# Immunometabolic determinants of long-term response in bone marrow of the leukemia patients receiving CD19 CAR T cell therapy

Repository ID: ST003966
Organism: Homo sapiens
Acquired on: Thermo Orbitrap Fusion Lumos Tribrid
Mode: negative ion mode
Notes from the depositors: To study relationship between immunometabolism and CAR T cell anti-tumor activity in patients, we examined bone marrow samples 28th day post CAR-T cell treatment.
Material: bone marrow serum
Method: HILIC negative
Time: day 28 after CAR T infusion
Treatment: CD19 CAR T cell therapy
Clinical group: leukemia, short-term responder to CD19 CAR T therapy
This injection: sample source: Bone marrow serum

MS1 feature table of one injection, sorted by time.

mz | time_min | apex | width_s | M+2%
116.928 | 7.00 | 9.7e5 | 4 | -
112.989 | 7.00 | 1.8e5 | 20 | -
316.082 | 7.02 | 6.8e4 | 3 | -
196.994 | 7.03 | 3.1e5 | 11 | -
256.961 | 7.03 | 1.0e5 | 8 | -
155.083 | 7.04 | 2.2e5 | 4 | -
250.982 | 7.04 | 9.9e4 | 8 | -
174.954 | 7.04 | 9.8e4 | 11 | -
172.958 | 7.05 | 7.0e5 | 16 | -
236.953 | 7.05 | 2.6e5 | 7 | -
154.947 | 7.05 | 1.7e5 | 17 | -
232.925 | 7.06 | 2.3e5 | 9 | -
123.902 | 7.06 | 7.1e4 | 19 | -
146.966 | 7.07 | 2.6e5 | 8 | -
98.972 | 7.07 | 2.5e5 | 12 | -
208.935 | 7.07 | 2.1e5 | 7 | -
143.991 | 7.07 | 1.1e5 | 15 | -
129.031 | 7.07 | 8.8e4 | 7 | -
174.934 | 7.07 | 8.4e4 | 17 | -
272.883 | 7.07 | 7.4e4 | 5 | -
119.947 | 7.07 | 7.3e4 | 11 | -
194.906 | 7.07 | 4.0e5 | 6 | -
234.976 | 7.07 | 1.6e5 | 17 | -
99.926 | 7.07 | 1.2e5 | 15 | -
210.931 | 7.07 | 1.1e5 | 8 | -
173.957 | 7.07 | 7.2e4 | 17 | -
158.939 | 7.08 | 1.1e6 | 16 | -
160.062 | 7.08 | 2.4e5 | 5 | -
117.929 | 7.08 | 2.0e5 | 15 | -
114.934 | 7.08 | 9.6e4 | 13 | -
196.902 | 7.08 | 7.6e4 | 7 | -
199.058 | 7.09 | 4.2e5 | 16 | -
295.065 | 7.09 | 2.4e5 | 6 | -
271.103 | 7.09 | 1.5e5 | 7 | -
92.928 | 7.09 | 6.8e4 | 12 | -
116.010 | 7.11 | 2.1e5 | 5 | -
96.976 | 7.11 | 1.9e5 | 18 | -
218.103 | 7.11 | 1.3e5 | 5 | -
244.067 | 7.12 | 4.3e5 | 7 | -
201.088 | 7.12 | 1.3e5 | 3 | -
171.947 | 7.12 | 1.3e5 | 11 | -
159.939 | 7.12 | 1.3e5 | 16 | -
232.975 | 7.12 | 7.9e4 | 19 | -
163.061 | 7.13 | 8.1e4 | 10 | -
296.099 | 7.15 | 8.5e5 | 3 | -
74.025 | 7.15 | 5.5e5 | 3 | -
217.083 | 7.15 | 5.0e5 | 3 | -
198.038 | 7.15 | 3.1e5 | 3 | -
113.989 | 7.15 | 1.5e5 | 21 | -
298.114 | 7.15 | 1.3e5 | 3 | -
146.046 | 7.15 | 9.0e4 | 4 | -
133.051 | 7.15 | 7.8e4 | 11 | -
299.006 | 7.15 | 7.4e4 | 13 | -
173.994 | 7.15 | 6.7e4 | 3 | -
217.003 | 7.17 | 5.7e5 | 20 | -
157.087 | 7.17 | 7.7e4 | 22 | -
145.051 | 7.18 | 9.4e4 | 10 | -
115.004 | 7.19 | 7.4e5 | 9 | -
116.010 | 7.19 | 5.8e5 | 7 | -
82.030 | 7.19 | 2.8e5 | 5 | -
254.961 | 7.19 | 2.0e5 | 9 | -
226.033 | 7.19 | 1.5e5 | 5 | -
129.019 | 7.19 | 9.1e4 | 17 | -
72.020 | 7.19 | 8.5e4 | 6 | -
144.030 | 7.20 | 1.2e6 | 6 | -
114.020 | 7.20 | 1.5e5 | 7 | -
211.059 | 7.20 | 1.4e5 | 10 | -
337.054 | 7.20 | 8.4e4 | 8 | -
151.026 | 7.20 | 6.8e4 | 10 | -
165.019 | 7.20 | 6.8e4 | 13 | -
294.113 | 7.21 | 1.5e5 | 4 | -
257.984 | 7.21 | 1.3e5 | 4 | -
324.094 | 7.21 | 1.2e5 | 6 | -
320.997 | 7.21 | 1.1e5 | 16 | -
152.996 | 7.21 | 1.1e5 | 4 | -
156.997 | 7.21 | 1.0e5 | 6 | -
341.966 | 7.21 | 9.1e4 | 8 | -
276.943 | 7.21 | 9.0e4 | 8 | -
300.057 | 7.21 | 8.2e4 | 6 | -
293.049 | 7.22 | 1.1e6 | 9 | -
326.146 | 7.22 | 6.9e5 | 4 | -
255.072 | 7.22 | 2.8e5 | 9 | -
228.085 | 7.22 | 2.3e5 | 4 | -
286.000 | 7.22 | 1.9e5 | 8 | -
94.981 | 7.22 | 1.7e5 | 21 | -
311.169 | 7.22 | 1.5e5 | 7 | -
299.098 | 7.22 | 1.2e5 | 6 | -
191.020 | 7.22 | 9.1e4 | 13 | -
227.973 | 7.22 | 7.3e4 | 5 | -
339.200 | 7.22 | 7.1e4 | 6 | -
348.016 | 7.23 | 2.2e5 | 5 | -
245.984 | 7.23 | 1.9e5 | 4 | -
325.184 | 7.23 | 1.3e5 | 7 | -
119.037 | 7.23 | 9.6e4 | 5 | -
403.000 | 7.23 | 8.4e4 | 8 | -
383.065 | 7.23 | 8.3e4 | 7 | -
267.072 | 7.23 | 8.1e4 | 5 | -
253.057 | 7.23 | 8.0e4 | 6 | -
432.954 | 7.23 | 7.5e4 | 4 | -
167.952 | 7.23 | 7.2e4 | 5 | -
103.040 | 7.24 | 5.5e5 | 9 | -
293.176 | 7.24 | 5.1e5 | 7 | -
88.004 | 7.24 | 3.1e5 | 5 | -
72.993 | 7.24 | 2.5e5 | 10 | -
268.067 | 7.24 | 2.1e5 | 5 | -
142.051 | 7.24 | 1.6e5 | 4 | -
236.105 | 7.24 | 1.6e5 | 6 | -
170.007 | 7.24 | 1.6e5 | 6 | -
147.066 | 7.24 | 1.2e5 | 10 | -
367.105 | 7.24 | 1.0e5 | 5 | -
282.111 | 7.24 | 9.6e4 | 4 | -
242.176 | 7.24 | 8.8e4 | 6 | -
309.171 | 7.24 | 7.9e4 | 5 | -
103.004 | 7.25 | 5.1e5 | 4 | -
155.002 | 7.25 | 2.3e5 | 21 | -
353.102 | 7.25 | 2.3e5 | 4 | -
183.016 | 7.25 | 1.6e5 | 5 | -
567.318 | 7.25 | 1.5e5 | 2 | -
401.076 | 7.25 | 1.2e5 | 5 | -
283.067 | 7.25 | 1.0e5 | 4 | -
293.081 | 7.25 | 9.4e4 | 4 | -
365.192 | 7.25 | 7.6e4 | 4 | -
87.009 | 7.26 | 1.1e6 | 7 | -
85.029 | 7.26 | 9.5e5 | 12 | -
359.120 | 7.26 | 7.7e5 | 5 | -
119.017 | 7.26 | 7.6e5 | 7 | -
149.045 | 7.26 | 6.3e5 | 14 | -
95.014 | 7.26 | 4.8e5 | 9 | -
179.038 | 7.26 | 3.7e5 | 8 | -
125.024 | 7.26 | 3.7e5 | 4 | -
102.028 | 7.26 | 2.2e5 | 5 | -
83.014 | 7.26 | 2.1e5 | 5 | -
303.179 | 7.26 | 1.7e5 | 4 | -
171.066 | 7.26 | 1.5e5 | 4 | -
99.045 | 7.26 | 1.2e5 | 7 | -
187.098 | 7.26 | 1.1e5 | 9 | -
107.035 | 7.26 | 1.1e5 | 4 | -
345.016 | 7.26 | 9.3e4 | 4 | -
410.987 | 7.26 | 6.9e4 | 2 | -
123.116 | 7.27 | 8.6e5 | 4 | -
179.063 | 7.27 | 2.7e5 | 4 | -
179.065 | 7.27 | 1.9e5 | 4 | -
306.201 | 7.27 | 1.7e5 | 2 | -
125.119 | 7.27 | 1.4e5 | 4 | -
71.015 | 7.27 | 1.3e5 | 4 | -
71.016 | 7.27 | 9.5e4 | 2 | -
241.093 | 7.27 | 9.0e4 | 2 | -
271.233 | 7.28 | 1.1e6 | 2 | -
180.067 | 7.28 | 8.6e5 | 4 | -
127.001 | 7.28 | 6.6e5 | 2 | -
96.020 | 7.28 | 4.6e5 | 2 | -
263.183 | 7.28 | 2.8e5 | 2 | -
534.138 | 7.29 | 1.2e6 | 2 | -
616.142 | 7.29 | 5.2e5 | 3 | -
262.070 | 7.29 | 4.5e5 | 4 | -
444.084 | 7.29 | 2.8e5 | 2 | -
280.078 | 7.29 | 2.7e5 | 3 | -
362.081 | 7.29 | 2.6e5 | 3 | -
205.119 | 7.29 | 2.6e5 | 3 | -
202.049 | 7.29 | 2.3e5 | 3 | -
526.087 | 7.29 | 1.5e5 | 2 | -
366.055 | 7.29 | 1.4e5 | 2 | -
284.052 | 7.29 | 2.6e5 | 3 | -
129.042 | 7.29 | 9.2e4 | 2 | -
96.020 | 7.31 | 7.2e5 | 2 | -
156.053 | 7.31 | 6.5e5 | 4 | -
253.031 | 7.31 | 5.0e5 | 7 | -
238.056 | 7.31 | 3.5e5 | 3 | -
360.065 | 7.31 | 3.5e5 | 3 | -
442.069 | 7.31 | 3.3e5 | 3 | -
524.071 | 7.31 | 2.4e5 | 3 | -
120.038 | 7.31 | 1.9e5 | 15 | -
320.059 | 7.31 | 1.5e5 | 3 | -
402.062 | 7.31 | 1.3e5 | 3 | -
223.030 | 7.31 | 1.1e6 | 3 | -
114.056 | 7.31 | 9.0e5 | 4 | -
196.059 | 7.31 | 8.7e5 | 4 | -
261.059 | 7.31 | 7.6e5 | 9 | -
116.972 | 7.31 | 5.6e5 | 7 | -
280.979 | 7.31 | 3.1e5 | 6 | -
278.062 | 7.31 | 2.4e5 | 2 | -
139.236 | 7.31 | 2.0e5 | 8 | -
235.020 | 7.31 | 1.4e5 | 4 | -
335.034 | 7.32 | 4.4e5 | 7 | -
157.012 | 7.33 | 3.0e5 | 4 | -
444.986 | 7.33 | 2.8e5 | 6 | -
362.982 | 7.33 | 2.7e5 | 8 | -
118.970 | 7.33 | 2.3e5 | 9 | -
499.040 | 7.33 | 1.5e5 | 6 | -
97.028 | 7.33 | 1.4e5 | 12 | -
76.256 | 7.34 | 4.3e5 | 7 | -
96.756 | 7.34 | 4.1e5 | 6 | -
70.338 | 7.34 | 3.7e5 | 5 | -
240.081 | 7.34 | 2.9e5 | 13 | -
117.257 | 7.34 | 2.1e5 | 6 | -
142.833 | 7.34 | 2.1e5 | 8 | -
117.260 | 7.34 | 2.0e5 | 7 | -
283.042 | 7.34 | 1.2e5 | 7 | -
455.014 | 7.35 | 7.4e5 | 6 | -
209.004 | 7.35 | 5.1e5 | 7 | -
